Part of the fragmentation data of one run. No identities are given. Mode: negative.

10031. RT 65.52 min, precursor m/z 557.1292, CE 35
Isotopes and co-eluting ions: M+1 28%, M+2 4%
	350.395	43
	412.139	61
	478.469	275
	513.513	150
	514.270	999

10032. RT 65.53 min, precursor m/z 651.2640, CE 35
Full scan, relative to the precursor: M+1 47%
	261.284	31
	269.240	46
	287.227	171
	289.224	71
	301.056	43
	319.241	999
	331.122	45
	547.268	38
	589.431	60
	591.322	45
	605.180	40
	606.759	63
	607.375	418
	618.042	34
	621.762	41
	633.149	46

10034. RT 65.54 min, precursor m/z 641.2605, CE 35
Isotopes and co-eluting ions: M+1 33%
	565.408	433
	609.279	999

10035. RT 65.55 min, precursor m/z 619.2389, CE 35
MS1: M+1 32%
	245.272	261
	287.240	111
	325.051	111
	397.273	128
	409.049	999
	410.051	121
	411.044	151
	454.419	326
	455.527	218
	457.141	151
	463.708	279
	473.284	716
	503.511	108
	520.320	138
	521.337	168
	531.501	276
	539.391	112
	545.237	182
	556.348	180
	574.399	502
	575.302	488
	576.454	389
	584.326	477
	587.420	502
	590.401	139
	600.398	618
	601.075	128
	605.346	119

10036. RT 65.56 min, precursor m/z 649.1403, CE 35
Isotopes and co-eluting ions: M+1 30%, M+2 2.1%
	401.281	35
	510.130	46
	518.092	34
	567.009	48
	588.342	55
	603.965	44
	604.605	46
	606.112	999
	606.729	107
	632.262	144

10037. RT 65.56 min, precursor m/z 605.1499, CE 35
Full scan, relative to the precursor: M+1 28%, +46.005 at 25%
	269.082	999
	311.183	65
	443.171	70
	454.712	30
	473.182	383
	545.236	451
	561.235	38
	563.255	705
	585.917	35
	587.237	32

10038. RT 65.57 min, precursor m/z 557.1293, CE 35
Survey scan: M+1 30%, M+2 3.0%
	471.768	43
	478.352	139
	513.355	85
	514.278	999
	515.121	31
	522.320	33

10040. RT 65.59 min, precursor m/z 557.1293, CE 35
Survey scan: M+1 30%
	349.212	31
	513.174	999

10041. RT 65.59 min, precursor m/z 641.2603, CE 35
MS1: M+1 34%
	565.399	483
	597.420	67
	609.323	999

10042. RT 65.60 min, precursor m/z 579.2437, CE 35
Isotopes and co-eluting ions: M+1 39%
	227.221	37
	285.326	40
	383.263	118
	451.165	65
	482.998	108
	518.511	57
	531.308	30
	533.280	93
	535.367	999
	543.246	70
	549.380	107
	561.069	115

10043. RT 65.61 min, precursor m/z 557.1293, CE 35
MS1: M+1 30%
	470.339	35
	478.353	76
	514.143	999

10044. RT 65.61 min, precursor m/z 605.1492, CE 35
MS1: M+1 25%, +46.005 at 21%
	269.162	999
	443.246	44
	455.228	35
	473.204	345
	545.264	406
	563.238	656

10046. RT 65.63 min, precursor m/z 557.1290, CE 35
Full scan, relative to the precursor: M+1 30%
	349.159	38
	513.171	999

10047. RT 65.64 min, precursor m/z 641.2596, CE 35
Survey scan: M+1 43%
	565.406	380
	597.422	43
	609.320	999

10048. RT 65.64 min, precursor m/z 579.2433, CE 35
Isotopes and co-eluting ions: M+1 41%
	225.904	36
	247.306	34
	363.303	37
	374.216	52
	383.291	320
	409.244	35
	447.227	72
	457.223	69
	471.311	51
	491.360	61
	491.961	61
	493.125	55
	507.660	91
	517.289	87
	529.258	58
	533.349	100
	535.352	999
	547.402	50
	556.812	122
	561.369	174

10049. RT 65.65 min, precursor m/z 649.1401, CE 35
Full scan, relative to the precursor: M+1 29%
	347.278	44
	399.961	41
	423.517	50
	447.361	40
	465.345	42
	556.267	32
	558.323	63
	560.426	42
	565.323	50
	570.374	32
	605.270	219
	606.266	999
	631.386	91
	632.251	79

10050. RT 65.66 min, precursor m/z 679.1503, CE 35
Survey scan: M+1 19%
	635.237	999
	647.314	85
	661.511	39

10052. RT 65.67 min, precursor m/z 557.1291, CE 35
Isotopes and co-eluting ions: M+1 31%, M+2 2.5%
	471.205	34
	513.133	999

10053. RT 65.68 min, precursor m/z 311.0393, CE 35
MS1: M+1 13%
	229.105	999
	293.353	32

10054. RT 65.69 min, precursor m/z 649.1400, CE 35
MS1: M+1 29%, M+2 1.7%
	280.068	36
	342.214	40
	399.375	32
	478.360	56
	500.338	31
	503.136	32
	560.196	32
	561.336	49
	564.137	32
	604.505	137
	606.279	999
	616.033	88
	629.761	42
	631.328	91
	632.189	61

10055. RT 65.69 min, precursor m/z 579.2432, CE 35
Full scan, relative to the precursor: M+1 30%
	225.022	37
	285.154	57
	383.268	420
	443.255	61
	465.985	30
	491.347	142
	493.166	148
	503.251	83
	521.600	60
	535.355	999
	536.634	30
	545.931	55
	550.407	57
	564.095	61

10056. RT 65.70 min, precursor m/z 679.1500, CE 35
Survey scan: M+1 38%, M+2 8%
	633.272	40
	635.271	999
	646.759	42
	661.458	38

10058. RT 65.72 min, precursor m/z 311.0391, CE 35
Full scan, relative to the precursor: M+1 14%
	229.063	999
	293.205	34

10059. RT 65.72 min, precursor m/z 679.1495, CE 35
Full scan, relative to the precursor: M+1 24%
	632.254	40
	635.276	999
	660.934	84

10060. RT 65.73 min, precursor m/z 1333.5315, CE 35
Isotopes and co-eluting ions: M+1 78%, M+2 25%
	816.489	662
	1211.484	739
	1301.592	846
	1304.397	999

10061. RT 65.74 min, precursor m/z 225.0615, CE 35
	162.968	37
	178.951	726
	207.135	999
	208.948	50
	210.063	63

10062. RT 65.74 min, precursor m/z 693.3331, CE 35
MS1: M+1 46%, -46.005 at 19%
	413.287	67
	415.288	150
	512.396	34
	519.330	107
	548.657	79
	591.106	110
	629.725	110
	631.415	66
	634.243	65
	637.544	93
	647.134	999
	649.076	212
	651.592	87
	652.851	104
	661.403	140
	663.289	117
	665.852	44
	669.828	155
	673.633	115
	675.420	196

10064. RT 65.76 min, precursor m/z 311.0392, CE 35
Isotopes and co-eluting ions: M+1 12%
	229.116	999

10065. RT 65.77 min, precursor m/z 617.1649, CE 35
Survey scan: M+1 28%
	289.144	56
	409.189	999
	453.243	702
	470.141	34
	471.154	151
	473.550	57
	511.352	38
	573.375	714
	581.357	69
	599.410	191

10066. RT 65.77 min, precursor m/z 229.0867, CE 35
	173.980	999
	211.222	48
	214.005	33

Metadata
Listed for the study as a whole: Petroselinum crispum, blank sample
Instrument: LTQ-FT (Thermo Fisher Scientific)
This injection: cultivar: Paramount; organism: Petroselinum crispum; tissue: shoot; treatment: cultivation shelf grown, 34S labeled
Study: LC-MS analysis of parsley
